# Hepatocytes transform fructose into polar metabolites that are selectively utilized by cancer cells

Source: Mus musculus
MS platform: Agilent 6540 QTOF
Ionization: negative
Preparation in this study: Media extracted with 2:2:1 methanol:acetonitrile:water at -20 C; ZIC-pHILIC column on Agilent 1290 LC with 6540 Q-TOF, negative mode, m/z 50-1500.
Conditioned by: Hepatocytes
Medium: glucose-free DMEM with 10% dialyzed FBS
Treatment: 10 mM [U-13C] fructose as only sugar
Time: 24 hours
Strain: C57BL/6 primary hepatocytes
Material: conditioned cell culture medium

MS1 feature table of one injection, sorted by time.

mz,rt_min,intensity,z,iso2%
435.905,6.04,7.3e2,-,-
320.723,6.04,6.2e2,-,-
237.121,6.06,1.5e3,-,-
200.959,6.06,1.5e3,-,-
159.001,6.06,1.4e3,-,-
170.858,6.06,1.3e3,-,-
236.931,6.06,1.2e3,-,-
175.066,6.06,1.1e3,-,-
133.051,6.06,9.5e2,-,-
207.075,6.06,9.1e2,-,-
235.945,6.06,8.4e2,-,-
193.985,6.06,8.3e2,-,-
61.058,6.06,7.7e2,-,-
289.911,6.06,6.6e2,-,-
136.032,6.06,6.4e2,-,-
202.950,6.06,6.3e2,-,-
288.972,6.08,1.6e3,-,-
123.021,6.08,1.1e3,-,-
142.014,6.08,1.1e3,-,-
256.771,6.08,1.0e3,-,-
199.962,6.08,8.8e2,-,-
314.729,6.08,7.8e2,-,-
180.841,6.08,7.6e2,-,-
144.880,6.08,6.8e2,-,-
440.875,6.08,6.6e2,-,-
74.941,6.09,1.8e3,-,-
164.017,6.09,1.2e3,-,-
436.895,6.09,1.1e3,-,-
380.910,6.09,1.1e3,-,-
358.915,6.09,9.3e2,-,-
125.902,6.09,9.3e2,-,-
482.567,6.09,8.4e2,-,-
556.504,6.09,6.1e2,-,-
356.920,6.11,1.7e3,-,-
365.250,6.11,1.7e3,-,-
195.045,6.11,1.2e3,-,-
171.069,6.11,1.0e3,-,-
170.855,6.11,9.9e2,-,-
332.153,6.13,1.1e3,-,-
258.926,6.13,1.0e3,-,-
